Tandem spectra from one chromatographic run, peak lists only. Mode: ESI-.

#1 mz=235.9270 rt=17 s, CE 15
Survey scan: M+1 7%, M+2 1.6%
mz 147.1736 ab 1.00
mz 101.9374 ab 0.97
mz 146.9005 ab 0.92
mz 156.8955 ab 0.53
mz 161.9078 ab 0.47
mz 160.8927 ab 0.37

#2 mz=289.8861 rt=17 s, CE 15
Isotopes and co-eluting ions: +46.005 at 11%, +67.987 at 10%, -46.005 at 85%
mz 227.8880 ab 1.00
mz 226.8734 ab 0.83
mz 208.8664 ab 0.75
mz 209.8739 ab 0.63
mz 227.8595 ab 0.59
mz 227.8463 ab 0.41
mz 131.8964 ab 0.39
mz 160.1455 ab 0.39
mz 210.8533 ab 0.39
mz 170.0469 ab 0.36

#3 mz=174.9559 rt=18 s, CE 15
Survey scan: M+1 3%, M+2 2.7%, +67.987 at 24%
mz 86.9744 ab 1.00
mz 173.0334 ab 0.87
mz 58.9218 ab 0.77
mz 157.8979 ab 0.60

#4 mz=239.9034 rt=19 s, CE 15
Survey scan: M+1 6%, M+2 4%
mz 162.8940 ab 1.00
mz 130.9645 ab 0.97
mz 132.9045 ab 0.94
mz 148.8999 ab 0.65
mz 149.8992 ab 0.65
mz 150.9168 ab 0.59
mz 161.8934 ab 0.56
mz 220.8583 ab 0.53

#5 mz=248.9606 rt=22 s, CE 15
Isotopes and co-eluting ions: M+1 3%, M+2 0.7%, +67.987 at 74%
mz 136.9300 ab 1.00
mz 160.8895 ab 0.68
mz 136.9192 ab 0.54

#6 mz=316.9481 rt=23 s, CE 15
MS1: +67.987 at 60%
mz 116.9284 ab 1.00
mz 180.0089 ab 0.95
mz 158.9063 ab 0.87
mz 112.9892 ab 0.69
mz 207.9496 ab 0.66
mz 271.0775 ab 0.65
mz 282.8246 ab 0.53
mz 234.9994 ab 0.37
mz 175.9761 ab 0.33
mz 192.1304 ab 0.33

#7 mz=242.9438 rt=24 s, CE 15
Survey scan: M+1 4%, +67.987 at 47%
mz 207.8583 ab 1.00
mz 147.8908 ab 0.37
mz 151.9147 ab 0.36
mz 225.8667 ab 0.25
mz 86.9764 ab 0.21
mz 110.9546 ab 0.21
mz 188.0103 ab 0.21
mz 130.9656 ab 0.16
mz 136.9363 ab 0.15

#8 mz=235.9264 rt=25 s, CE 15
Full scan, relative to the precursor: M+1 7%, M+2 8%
mz 101.9406 ab 1.00
mz 143.8980 ab 0.96
mz 159.8944 ab 0.53
mz 156.8952 ab 0.49
mz 160.8907 ab 0.39
mz 102.9502 ab 0.31
mz 130.9099 ab 0.31
mz 147.9166 ab 0.31

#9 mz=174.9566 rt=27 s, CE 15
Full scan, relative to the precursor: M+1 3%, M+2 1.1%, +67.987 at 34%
mz 169.1398 ab 1.00
mz 130.9941 ab 0.39
mz 102.9724 ab 0.34
mz 86.9752 ab 0.30
mz 164.0334 ab 0.27

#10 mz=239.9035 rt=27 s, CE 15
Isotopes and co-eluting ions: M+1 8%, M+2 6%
mz 222.8639 ab 1.00
mz 220.8583 ab 0.92
mz 118.9651 ab 0.89
mz 149.9075 ab 0.79
mz 86.9765 ab 0.70
mz 124.9562 ab 0.70
mz 78.9588 ab 0.58
mz 102.9704 ab 0.55
mz 148.9019 ab 0.49
mz 162.8923 ab 0.36

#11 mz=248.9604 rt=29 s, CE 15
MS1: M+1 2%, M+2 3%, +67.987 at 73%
mz 156.9082 ab 1.00
mz 180.9097 ab 0.90
mz 117.9471 ab 0.81
mz 168.8616 ab 0.67

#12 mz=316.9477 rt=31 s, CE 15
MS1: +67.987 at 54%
mz 227.8826 ab 1.00
mz 158.9065 ab 0.81
mz 112.9867 ab 0.70
mz 198.0206 ab 0.59
mz 228.8906 ab 0.52
mz 104.8825 ab 0.43
mz 191.8611 ab 0.43
mz 233.0531 ab 0.43
mz 209.2377 ab 0.40
mz 92.9677 ab 0.37

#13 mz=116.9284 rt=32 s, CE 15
mz 99.9264 ab 1.00

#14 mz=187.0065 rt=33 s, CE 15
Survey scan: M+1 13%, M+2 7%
mz 187.0077 ab 1.00
mz 107.0514 ab 0.59
mz 106.0398 ab 0.50
mz 169.8645 ab 0.47

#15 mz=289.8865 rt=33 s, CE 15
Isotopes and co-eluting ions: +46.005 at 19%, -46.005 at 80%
mz 214.9263 ab 1.00
mz 207.8598 ab 0.78
mz 225.8670 ab 0.75
mz 168.8630 ab 0.72
mz 228.8739 ab 0.59
mz 193.8725 ab 0.56
mz 227.8822 ab 0.56
mz 229.8828 ab 0.47
mz 209.8565 ab 0.44

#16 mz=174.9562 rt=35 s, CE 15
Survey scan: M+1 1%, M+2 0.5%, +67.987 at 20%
mz 131.0285 ab 1.00
mz 86.9756 ab 0.88
mz 138.9590 ab 0.88
mz 102.9703 ab 0.80
mz 71.0289 ab 0.76

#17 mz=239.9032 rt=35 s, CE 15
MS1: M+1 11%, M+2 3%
mz 151.8973 ab 1.00
mz 131.8960 ab 0.48
mz 161.8929 ab 0.43
mz 176.9179 ab 0.37
mz 164.8948 ab 0.35
mz 194.9225 ab 0.34
mz 132.9031 ab 0.32
mz 147.8958 ab 0.32
mz 151.9027 ab 0.28
mz 225.8654 ab 0.28

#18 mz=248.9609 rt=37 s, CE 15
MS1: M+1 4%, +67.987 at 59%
mz 160.9097 ab 1.00
mz 165.0103 ab 0.52
mz 140.8992 ab 0.43
mz 160.9056 ab 0.42
mz 180.9321 ab 0.39
mz 158.9092 ab 0.36
mz 98.8927 ab 0.30

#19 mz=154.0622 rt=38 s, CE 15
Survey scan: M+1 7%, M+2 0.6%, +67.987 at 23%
mz 93.0500 ab 1.00
mz 131.9969 ab 1.00
mz 136.1456 ab 0.87
mz 142.1798 ab 0.87
mz 75.9381 ab 0.84
mz 95.9208 ab 0.84
mz 137.0371 ab 0.65
mz 54.9689 ab 0.59
mz 68.9168 ab 0.59
mz 148.0127 ab 0.59

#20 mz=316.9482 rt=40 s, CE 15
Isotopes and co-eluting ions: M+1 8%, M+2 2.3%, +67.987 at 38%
mz 112.9861 ab 1.00
mz 156.0094 ab 0.36
mz 74.0263 ab 0.31
mz 100.0376 ab 0.28
mz 207.1228 ab 0.24
mz 137.0357 ab 0.21
mz 110.0706 ab 0.19
mz 303.6835 ab 0.16

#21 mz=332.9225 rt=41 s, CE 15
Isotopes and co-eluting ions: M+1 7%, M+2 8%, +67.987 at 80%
mz 124.0077 ab 1.00
mz 152.9965 ab 0.77
mz 243.0261 ab 0.28
mz 241.0162 ab 0.27
mz 79.9580 ab 0.25
mz 96.9676 ab 0.19
mz 241.0088 ab 0.18
mz 173.0157 ab 0.17
mz 167.9976 ab 0.17
mz 187.8557 ab 0.12

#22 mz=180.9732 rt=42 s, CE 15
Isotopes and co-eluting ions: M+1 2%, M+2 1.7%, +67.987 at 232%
mz 124.0075 ab 1.00
mz 79.9574 ab 0.53
mz 79.9624 ab 0.28
mz 126.9143 ab 0.15
mz 162.8396 ab 0.14

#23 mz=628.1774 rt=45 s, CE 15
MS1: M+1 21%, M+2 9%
mz 124.0071 ab 1.00
mz 628.1763 ab 0.12
mz 79.9574 ab 0.09
mz 286.0615 ab 0.04
mz 267.0704 ab 0.03

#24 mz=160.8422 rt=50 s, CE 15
mz 71.0123 ab 1.00
mz 160.8427 ab 1.00
mz 143.8879 ab 0.36

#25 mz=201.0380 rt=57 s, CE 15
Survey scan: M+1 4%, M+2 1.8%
mz 112.9836 ab 1.00
mz 89.0222 ab 0.89
mz 188.9939 ab 0.57
mz 128.9627 ab 0.39
mz 89.0264 ab 0.38
mz 128.9777 ab 0.33

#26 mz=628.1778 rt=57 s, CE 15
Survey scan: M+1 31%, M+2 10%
mz 124.0074 ab 1.00
mz 189.9604 ab 0.24
mz 287.9663 ab 0.19
mz 96.9595 ab 0.18
mz 437.8523 ab 0.17
mz 81.9610 ab 0.14
mz 126.0026 ab 0.12
mz 187.0168 ab 0.11
mz 202.0432 ab 0.11
mz 437.0428 ab 0.11

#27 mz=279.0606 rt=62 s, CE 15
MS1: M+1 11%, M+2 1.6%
mz 150.0417 ab 1.00
mz 128.0354 ab 0.63
mz 108.0186 ab 0.55
mz 124.0087 ab 0.39
mz 133.0162 ab 0.34
mz 88.9336 ab 0.30
mz 151.9001 ab 0.27
mz 243.0605 ab 0.27
mz 105.0796 ab 0.21
mz 122.9859 ab 0.20

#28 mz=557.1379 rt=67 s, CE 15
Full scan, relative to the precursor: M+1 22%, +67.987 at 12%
mz 267.0745 ab 1.00
mz 135.0312 ab 0.44
mz 557.1388 ab 0.29
mz 268.0773 ab 0.12
mz 425.0971 ab 0.04
mz 136.0339 ab 0.04

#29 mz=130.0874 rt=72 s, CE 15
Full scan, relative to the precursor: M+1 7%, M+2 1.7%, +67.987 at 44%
mz 130.0870 ab 1.00

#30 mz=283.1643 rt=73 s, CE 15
mz 151.0261 ab 1.00
mz 130.0882 ab 0.36
mz 152.0302 ab 0.16
mz 150.0424 ab 0.08
mz 108.0209 ab 0.06
mz 154.8939 ab 0.06
mz 129.0597 ab 0.04
mz 147.9110 ab 0.04
mz 150.9022 ab 0.04
mz 133.0161 ab 0.03

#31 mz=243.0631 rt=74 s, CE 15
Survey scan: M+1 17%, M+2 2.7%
mz 226.9809 ab 1.00
mz 156.9509 ab 0.88
mz 137.9015 ab 0.80
mz 130.0874 ab 0.70
mz 152.0590 ab 0.55
mz 167.8838 ab 0.48
mz 79.9574 ab 0.45
mz 125.0456 ab 0.45
mz 124.0087 ab 0.40
mz 208.8625 ab 0.38

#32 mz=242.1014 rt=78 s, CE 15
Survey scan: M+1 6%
mz 125.0056 ab 1.00
mz 132.9065 ab 0.92
mz 130.9640 ab 0.85
mz 159.8946 ab 0.58
mz 208.8680 ab 0.58
mz 227.8750 ab 0.50
mz 223.2441 ab 0.44
mz 114.9510 ab 0.42
mz 207.8550 ab 0.38
mz 225.8696 ab 0.38

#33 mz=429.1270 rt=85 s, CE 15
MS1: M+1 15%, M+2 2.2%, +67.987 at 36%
mz 130.0889 ab 1.00
mz 92.0234 ab 0.94
mz 224.0882 ab 0.79
mz 135.0300 ab 0.66
mz 121.0298 ab 0.53
mz 324.7838 ab 0.53
mz 78.9578 ab 0.52
mz 131.0859 ab 0.50
mz 142.0539 ab 0.48
mz 151.0283 ab 0.45

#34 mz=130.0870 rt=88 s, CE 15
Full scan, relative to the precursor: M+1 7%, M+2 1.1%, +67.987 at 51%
mz 130.0872 ab 1.00

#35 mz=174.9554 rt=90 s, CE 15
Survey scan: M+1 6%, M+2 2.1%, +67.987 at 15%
mz 160.8897 ab 1.00
mz 130.9652 ab 0.87
mz 159.8966 ab 0.65
mz 130.0883 ab 0.35

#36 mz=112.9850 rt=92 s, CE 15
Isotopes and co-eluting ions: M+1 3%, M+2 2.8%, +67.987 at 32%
mz 102.5436 ab 1.00

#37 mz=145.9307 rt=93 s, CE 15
mz 90.8567 ab 1.00

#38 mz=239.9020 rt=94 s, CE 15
mz 108.0448 ab 1.00
mz 130.9659 ab 0.91
mz 131.8988 ab 0.88
mz 160.8916 ab 0.84
mz 146.9615 ab 0.66
mz 221.0274 ab 0.59
mz 222.8640 ab 0.59
mz 150.9153 ab 0.56
mz 164.8965 ab 0.56
mz 76.9698 ab 0.47

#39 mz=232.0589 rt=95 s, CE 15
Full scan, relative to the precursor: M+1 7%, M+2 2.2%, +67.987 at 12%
mz 164.0701 ab 1.00
mz 147.0452 ab 0.65
mz 146.9375 ab 0.25
mz 156.8954 ab 0.14
mz 103.0565 ab 0.12
mz 120.9431 ab 0.11
mz 117.8693 ab 0.09
mz 175.8484 ab 0.09
mz 166.8662 ab 0.09
mz 156.0997 ab 0.08

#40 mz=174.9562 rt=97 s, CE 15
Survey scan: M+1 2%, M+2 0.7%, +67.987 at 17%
mz 109.1812 ab 1.00
mz 133.0149 ab 0.84
mz 158.2638 ab 0.61
mz 157.9019 ab 0.55
mz 86.9756 ab 0.48

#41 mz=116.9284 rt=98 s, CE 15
mz 116.9284 ab 1.00
mz 99.9251 ab 0.79

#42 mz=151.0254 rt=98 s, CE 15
mz 151.0229 ab 1.00
mz 131.8998 ab 0.52

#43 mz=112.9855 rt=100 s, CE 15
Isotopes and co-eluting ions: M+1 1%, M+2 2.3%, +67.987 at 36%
mz 61.0248 ab 1.00

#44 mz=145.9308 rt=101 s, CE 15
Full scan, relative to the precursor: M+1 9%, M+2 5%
mz 61.9757 ab 1.00
mz 61.3607 ab 0.66

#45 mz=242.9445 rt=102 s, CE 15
mz 226.8791 ab 1.00
mz 224.8627 ab 0.48
mz 206.8696 ab 0.44
mz 209.8705 ab 0.44
mz 183.1146 ab 0.37
mz 163.1703 ab 0.33
mz 167.8826 ab 0.27
mz 163.8983 ab 0.23
mz 207.8618 ab 0.23
mz 208.8668 ab 0.23

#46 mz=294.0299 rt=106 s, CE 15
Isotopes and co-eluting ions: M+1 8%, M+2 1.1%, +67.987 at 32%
mz 294.0295 ab 1.00
mz 165.0719 ab 0.79
mz 72.0085 ab 0.71
mz 164.0711 ab 0.67
mz 103.0541 ab 0.66
mz 180.9116 ab 0.57
mz 147.0441 ab 0.45
mz 134.0473 ab 0.45
mz 151.0389 ab 0.43
mz 89.0257 ab 0.39

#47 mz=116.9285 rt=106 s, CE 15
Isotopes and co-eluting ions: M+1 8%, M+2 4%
mz 61.2129 ab 1.00
mz 99.9265 ab 0.77
mz 100.9249 ab 0.68

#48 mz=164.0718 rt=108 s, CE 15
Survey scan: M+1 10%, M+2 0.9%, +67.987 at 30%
mz 147.0444 ab 1.00
mz 103.0566 ab 0.47
mz 90.0338 ab 0.24
mz 147.0516 ab 0.20
mz 148.0493 ab 0.19
mz 80.0192 ab 0.18
mz 92.0271 ab 0.16
mz 58.9484 ab 0.15
mz 103.1436 ab 0.14
mz 134.0063 ab 0.14

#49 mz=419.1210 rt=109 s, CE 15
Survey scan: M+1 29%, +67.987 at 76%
mz 322.9995 ab 1.00
mz 164.0708 ab 0.99
mz 342.2189 ab 0.68
mz 230.9968 ab 0.60
mz 238.9084 ab 0.44
mz 384.8952 ab 0.43
mz 295.1440 ab 0.41
mz 113.0348 ab 0.39
mz 146.0803 ab 0.38
mz 345.9848 ab 0.37

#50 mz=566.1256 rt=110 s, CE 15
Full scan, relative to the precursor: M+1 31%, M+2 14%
mz 304.0649 ab 1.00
mz 164.0734 ab 0.67
mz 144.0661 ab 0.66
mz 451.1883 ab 0.66
mz 147.0424 ab 0.62
mz 179.0462 ab 0.47
mz 171.0766 ab 0.46
mz 492.1429 ab 0.40
mz 225.0467 ab 0.39
mz 302.1747 ab 0.38

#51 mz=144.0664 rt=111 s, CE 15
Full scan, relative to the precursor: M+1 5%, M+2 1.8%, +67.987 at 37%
mz 52.0773 ab 1.00
mz 137.8765 ab 0.61
mz 115.1403 ab 0.55
mz 85.0223 ab 0.47

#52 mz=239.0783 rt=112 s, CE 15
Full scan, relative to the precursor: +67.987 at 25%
mz 151.0234 ab 1.00
mz 221.8575 ab 0.50
mz 174.0241 ab 0.47
mz 108.0182 ab 0.36
mz 148.8974 ab 0.35
mz 207.8583 ab 0.33
mz 96.9622 ab 0.22
mz 199.0200 ab 0.22
mz 139.0183 ab 0.21
mz 160.8900 ab 0.21

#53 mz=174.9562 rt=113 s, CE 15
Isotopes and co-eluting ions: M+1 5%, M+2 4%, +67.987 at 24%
mz 102.9708 ab 1.00
mz 146.9644 ab 0.90
mz 130.9666 ab 0.87
mz 93.0339 ab 0.50

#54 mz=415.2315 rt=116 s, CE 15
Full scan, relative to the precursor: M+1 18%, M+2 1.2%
mz 385.2200 ab 1.00
mz 343.2045 ab 0.50
mz 221.9146 ab 0.47
mz 107.0510 ab 0.45
mz 119.9907 ab 0.43
mz 225.0661 ab 0.27
mz 232.0450 ab 0.26
mz 260.0201 ab 0.25
mz 113.0363 ab 0.24
mz 131.0813 ab 0.24

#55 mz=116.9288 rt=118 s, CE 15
mz 99.9240 ab 1.00

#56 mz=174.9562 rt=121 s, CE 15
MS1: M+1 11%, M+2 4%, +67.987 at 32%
mz 146.9621 ab 1.00
mz 151.8650 ab 0.83

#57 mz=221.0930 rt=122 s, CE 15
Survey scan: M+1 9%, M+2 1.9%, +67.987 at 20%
mz 93.0331 ab 1.00
mz 179.0710 ab 0.90
mz 180.0656 ab 0.82
mz 120.0515 ab 0.49
mz 186.8988 ab 0.49
mz 99.9251 ab 0.41

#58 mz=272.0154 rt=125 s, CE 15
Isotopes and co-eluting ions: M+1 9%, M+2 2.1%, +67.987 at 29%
mz 204.0276 ab 1.00
mz 136.0409 ab 0.28
mz 137.0465 ab 0.16
mz 162.0561 ab 0.11
mz 122.0228 ab 0.11
mz 135.0303 ab 0.07
mz 109.0129 ab 0.06
mz 134.0241 ab 0.06
mz 149.0493 ab 0.05
mz 160.0398 ab 0.04

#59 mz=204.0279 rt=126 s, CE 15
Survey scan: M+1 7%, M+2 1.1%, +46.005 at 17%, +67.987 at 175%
mz 136.0396 ab 1.00
mz 137.0462 ab 0.76
mz 123.0326 ab 0.66
mz 138.0563 ab 0.61
mz 166.8656 ab 0.61
mz 132.0070 ab 0.42
mz 122.0280 ab 0.38
mz 104.0139 ab 0.37
mz 134.0234 ab 0.29
mz 98.9406 ab 0.22

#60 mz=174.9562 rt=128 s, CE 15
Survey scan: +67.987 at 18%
mz 112.6261 ab 1.00
mz 102.9704 ab 0.77
mz 117.0561 ab 0.60
mz 95.6924 ab 0.57
mz 130.9637 ab 0.43

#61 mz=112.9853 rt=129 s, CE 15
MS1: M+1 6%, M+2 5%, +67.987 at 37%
mz 97.9306 ab 1.00
mz 99.9265 ab 0.68

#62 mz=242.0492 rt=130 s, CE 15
mz 225.8693 ab 1.00
mz 151.9149 ab 0.72
mz 102.9703 ab 0.68
mz 130.9665 ab 0.57
mz 150.9128 ab 0.45
mz 147.8927 ab 0.42
mz 146.9616 ab 0.37
mz 227.0866 ab 0.35
mz 124.0026 ab 0.34
mz 106.0441 ab 0.31

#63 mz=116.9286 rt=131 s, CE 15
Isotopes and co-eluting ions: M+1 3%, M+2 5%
mz 87.9488 ab 1.00
mz 116.9262 ab 1.00
mz 100.9246 ab 0.66
mz 62.9858 ab 0.38
mz 101.9468 ab 0.38
mz 99.0601 ab 0.36
mz 58.9260 ab 0.32

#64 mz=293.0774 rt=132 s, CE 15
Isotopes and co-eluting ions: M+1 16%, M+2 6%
mz 233.0583 ab 1.00
mz 234.0627 ab 0.15
mz 160.0426 ab 0.10
mz 147.0341 ab 0.10
mz 175.0522 ab 0.09
mz 133.0391 ab 0.09
mz 161.0746 ab 0.09
mz 143.0583 ab 0.08
mz 169.0423 ab 0.08
mz 165.0440 ab 0.07

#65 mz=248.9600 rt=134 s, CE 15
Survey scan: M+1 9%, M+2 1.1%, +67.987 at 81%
mz 71.0507 ab 1.00
mz 166.8648 ab 0.40
mz 102.9703 ab 0.40
mz 196.9188 ab 0.33
mz 148.0541 ab 0.31

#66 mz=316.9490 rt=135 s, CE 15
mz 116.9274 ab 1.00
mz 228.8893 ab 0.67
mz 232.1196 ab 0.58
mz 200.0679 ab 0.49
mz 272.0827 ab 0.49
mz 260.0254 ab 0.46
mz 277.0813 ab 0.44
mz 271.0491 ab 0.42
mz 106.9795 ab 0.37
mz 151.0892 ab 0.37

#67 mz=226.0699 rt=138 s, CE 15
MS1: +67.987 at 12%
mz 140.9291 ab 1.00
mz 148.0546 ab 0.97
mz 83.9293 ab 0.82
mz 157.0326 ab 0.82
mz 165.9016 ab 0.70
mz 114.9918 ab 0.61
mz 208.8676 ab 0.58
mz 207.8760 ab 0.52
mz 157.0768 ab 0.45
mz 209.8760 ab 0.45

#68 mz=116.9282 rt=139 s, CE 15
mz 99.9252 ab 1.00
mz 113.9034 ab 0.72
mz 97.1087 ab 0.69
mz 88.0719 ab 0.56
mz 61.0363 ab 0.49
mz 109.0367 ab 0.44

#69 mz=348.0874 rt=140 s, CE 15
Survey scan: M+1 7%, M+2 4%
mz 210.0883 ab 1.00
mz 213.9625 ab 1.00
mz 134.0038 ab 0.98
mz 188.0556 ab 0.91
mz 139.0886 ab 0.75
mz 144.0624 ab 0.71
mz 151.0256 ab 0.70
mz 238.9411 ab 0.68
mz 187.0077 ab 0.64
mz 249.0822 ab 0.61

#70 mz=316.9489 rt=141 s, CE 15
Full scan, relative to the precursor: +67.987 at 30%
mz 208.8677 ab 1.00
mz 228.8788 ab 0.47
mz 273.0826 ab 0.47
mz 141.0126 ab 0.45
mz 172.0762 ab 0.41
mz 114.9886 ab 0.33
mz 213.0417 ab 0.33
mz 109.0415 ab 0.29
mz 112.9883 ab 0.28
mz 163.0365 ab 0.26

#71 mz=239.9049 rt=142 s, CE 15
mz 164.8969 ab 1.00
mz 148.8973 ab 0.85
mz 150.9150 ab 0.83
mz 130.9660 ab 0.81
mz 191.0086 ab 0.70
mz 132.9027 ab 0.62
mz 99.0463 ab 0.55
mz 145.8955 ab 0.47
mz 222.8578 ab 0.45
mz 225.0996 ab 0.45

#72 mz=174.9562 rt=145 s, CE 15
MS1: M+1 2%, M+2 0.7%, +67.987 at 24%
mz 129.5469 ab 1.00
mz 130.9663 ab 0.57
mz 60.5790 ab 0.49
mz 86.9774 ab 0.43
mz 86.9741 ab 0.36
mz 106.3077 ab 0.36

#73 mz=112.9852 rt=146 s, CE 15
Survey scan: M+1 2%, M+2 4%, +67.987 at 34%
mz 99.9261 ab 1.00

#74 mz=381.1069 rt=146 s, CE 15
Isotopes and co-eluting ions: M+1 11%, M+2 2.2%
mz 294.1292 ab 1.00
mz 183.0681 ab 0.93
mz 309.1255 ab 0.93
mz 248.9034 ab 0.86
mz 262.0724 ab 0.84
mz 277.1458 ab 0.80
mz 153.9019 ab 0.75
mz 217.0687 ab 0.75
mz 363.7934 ab 0.73
mz 227.0847 ab 0.70

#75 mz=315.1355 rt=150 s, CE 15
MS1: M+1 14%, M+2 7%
mz 208.8656 ab 1.00
mz 180.9117 ab 0.81
mz 157.1380 ab 0.68
mz 281.8185 ab 0.60
mz 226.8740 ab 0.59
mz 158.9163 ab 0.57
mz 229.1340 ab 0.52
mz 219.1106 ab 0.51
mz 153.1042 ab 0.46
mz 195.0655 ab 0.46

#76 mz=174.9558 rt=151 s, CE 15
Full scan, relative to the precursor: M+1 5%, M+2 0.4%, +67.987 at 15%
mz 102.9685 ab 1.00
mz 130.9676 ab 0.56
mz 131.1343 ab 0.55
mz 92.8789 ab 0.52
mz 159.8929 ab 0.48
mz 125.0979 ab 0.47
mz 144.1442 ab 0.47
mz 106.8954 ab 0.35
mz 166.8239 ab 0.32
mz 102.9722 ab 0.32

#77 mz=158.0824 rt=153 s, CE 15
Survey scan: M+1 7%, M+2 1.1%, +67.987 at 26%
mz 75.9217 ab 1.00

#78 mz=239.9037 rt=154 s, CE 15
mz 131.0037 ab 1.00
mz 146.9618 ab 0.71
mz 130.0901 ab 0.70
mz 221.8615 ab 0.67
mz 121.0324 ab 0.65
mz 132.9027 ab 0.59
mz 130.9649 ab 0.51
mz 222.8613 ab 0.44
mz 172.0975 ab 0.39
mz 167.9545 ab 0.32

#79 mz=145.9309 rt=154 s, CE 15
mz 63.1309 ab 1.00

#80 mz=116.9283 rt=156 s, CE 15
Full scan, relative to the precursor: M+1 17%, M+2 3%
mz 99.9266 ab 1.00
mz 116.9310 ab 0.90
mz 101.2138 ab 0.40

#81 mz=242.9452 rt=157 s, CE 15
mz 130.9661 ab 1.00
mz 208.8708 ab 0.46
mz 170.0699 ab 0.29
mz 99.9275 ab 0.22
mz 172.0702 ab 0.21
mz 132.9289 ab 0.16
mz 209.8695 ab 0.16
mz 219.0931 ab 0.16
mz 200.8814 ab 0.14
mz 174.9528 ab 0.12

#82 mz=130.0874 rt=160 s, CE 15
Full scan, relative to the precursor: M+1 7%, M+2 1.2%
mz 72.9832 ab 1.00

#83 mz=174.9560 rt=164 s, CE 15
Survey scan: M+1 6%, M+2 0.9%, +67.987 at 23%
mz 137.8483 ab 1.00
mz 155.1975 ab 0.87
mz 151.9125 ab 0.63
mz 118.1040 ab 0.48
mz 118.9657 ab 0.46
mz 146.9616 ab 0.46
mz 102.9698 ab 0.43
mz 123.9999 ab 0.37
mz 130.9679 ab 0.35
mz 150.9518 ab 0.35

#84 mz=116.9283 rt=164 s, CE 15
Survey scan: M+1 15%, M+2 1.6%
mz 99.9252 ab 1.00
mz 116.9302 ab 0.45
mz 56.9497 ab 0.26

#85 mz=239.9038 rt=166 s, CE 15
mz 150.9167 ab 1.00
mz 222.8580 ab 0.66
mz 102.9703 ab 0.48
mz 162.8922 ab 0.48
mz 132.9052 ab 0.45
mz 174.9595 ab 0.39
mz 130.0885 ab 0.32
mz 211.0704 ab 0.23
mz 86.9746 ab 0.22
mz 198.1216 ab 0.22

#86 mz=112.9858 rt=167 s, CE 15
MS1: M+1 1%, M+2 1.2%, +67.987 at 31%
mz 99.9251 ab 1.00
mz 76.9879 ab 0.88
mz 85.9328 ab 0.84
mz 76.9733 ab 0.62

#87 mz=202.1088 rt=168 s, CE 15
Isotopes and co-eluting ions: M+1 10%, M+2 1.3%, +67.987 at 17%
mz 202.1117 ab 1.00
mz 91.5085 ab 0.54
mz 100.0092 ab 0.48
mz 135.0473 ab 0.48
mz 62.4013 ab 0.45

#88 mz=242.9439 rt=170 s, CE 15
mz 130.9655 ab 1.00
mz 226.8770 ab 0.54
mz 165.9786 ab 0.49
mz 134.0290 ab 0.45
mz 187.0055 ab 0.31
mz 136.9350 ab 0.28
mz 219.2013 ab 0.28
mz 228.1194 ab 0.25
mz 164.8947 ab 0.23

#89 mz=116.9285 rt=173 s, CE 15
mz 99.9269 ab 1.00
mz 100.9240 ab 0.47
mz 116.9292 ab 0.22

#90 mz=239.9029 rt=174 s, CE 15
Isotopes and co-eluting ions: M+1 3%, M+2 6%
mz 149.9081 ab 1.00
mz 194.1600 ab 1.00
mz 164.8946 ab 0.85
mz 205.8582 ab 0.79
mz 130.9709 ab 0.73
mz 78.9595 ab 0.58
mz 150.9163 ab 0.58
mz 193.0204 ab 0.52
mz 67.0619 ab 0.48
mz 148.8997 ab 0.48

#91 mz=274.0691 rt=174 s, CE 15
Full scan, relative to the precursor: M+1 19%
mz 164.0693 ab 1.00
mz 206.0840 ab 0.90
mz 138.9340 ab 0.80
mz 105.9596 ab 0.77
mz 85.9676 ab 0.73
mz 192.9118 ab 0.73
mz 113.9415 ab 0.63
mz 191.9684 ab 0.53
mz 232.0043 ab 0.53
mz 205.8656 ab 0.50

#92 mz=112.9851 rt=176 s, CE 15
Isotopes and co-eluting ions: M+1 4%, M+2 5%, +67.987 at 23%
mz 77.8998 ab 1.00
mz 99.9260 ab 0.74

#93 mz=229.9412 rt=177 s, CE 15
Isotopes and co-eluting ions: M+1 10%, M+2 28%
mz 134.0065 ab 1.00
mz 165.9799 ab 0.98
mz 136.0103 ab 0.32
mz 135.0178 ab 0.27
mz 166.9821 ab 0.22
mz 166.9761 ab 0.20
mz 183.1116 ab 0.19
mz 165.9044 ab 0.16
mz 140.9568 ab 0.13
mz 96.9396 ab 0.12

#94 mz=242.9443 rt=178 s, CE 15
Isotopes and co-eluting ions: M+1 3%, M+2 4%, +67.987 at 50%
mz 130.9651 ab 1.00
mz 201.1037 ab 0.96
mz 226.8700 ab 0.74
mz 184.0979 ab 0.72
mz 206.8715 ab 0.59
mz 206.8633 ab 0.48
mz 207.8611 ab 0.36
mz 203.9074 ab 0.34
mz 226.8782 ab 0.33
mz 174.9605 ab 0.30

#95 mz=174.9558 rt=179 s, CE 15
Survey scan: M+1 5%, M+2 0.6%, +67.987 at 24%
mz 159.8909 ab 1.00
mz 64.9342 ab 0.69
mz 126.1135 ab 0.48
mz 51.0241 ab 0.45
mz 61.0308 ab 0.45
mz 80.1011 ab 0.45
mz 102.9693 ab 0.36
mz 123.9696 ab 0.29
mz 120.8530 ab 0.28
mz 135.9275 ab 0.28

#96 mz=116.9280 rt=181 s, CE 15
mz 99.9259 ab 1.00
mz 116.9280 ab 0.39
mz 100.9251 ab 0.30
mz 100.0973 ab 0.13

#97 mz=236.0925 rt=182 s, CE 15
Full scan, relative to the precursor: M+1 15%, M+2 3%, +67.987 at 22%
mz 130.9089 ab 1.00
mz 135.0445 ab 0.82
mz 54.0798 ab 0.67
mz 161.9056 ab 0.59
mz 236.0929 ab 0.59
mz 102.9501 ab 0.49
mz 160.8913 ab 0.49
mz 101.9390 ab 0.46
mz 219.8802 ab 0.44
mz 167.0446 ab 0.38

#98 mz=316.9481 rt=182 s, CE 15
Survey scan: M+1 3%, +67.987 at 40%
mz 228.8907 ab 1.00
mz 208.8648 ab 0.74
mz 181.0474 ab 0.59
mz 162.0553 ab 0.46
mz 209.8739 ab 0.46
mz 290.0700 ab 0.41
mz 227.8828 ab 0.38
mz 228.0354 ab 0.38
mz 229.8507 ab 0.38
mz 239.0822 ab 0.38

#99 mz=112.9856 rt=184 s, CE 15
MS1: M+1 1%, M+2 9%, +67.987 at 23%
mz 53.9039 ab 1.00
mz 99.9251 ab 0.73
mz 105.0727 ab 0.42
mz 86.0435 ab 0.31
mz 85.9179 ab 0.27

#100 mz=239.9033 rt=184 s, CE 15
mz 205.8552 ab 1.00
mz 172.0987 ab 0.76
mz 84.9638 ab 0.56
mz 162.8943 ab 0.56
mz 225.0791 ab 0.50
mz 150.9167 ab 0.46
mz 137.0347 ab 0.46
mz 130.9680 ab 0.38
mz 207.8629 ab 0.36
mz 220.8583 ab 0.34

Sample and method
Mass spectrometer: Waters SYNAPT G2-S
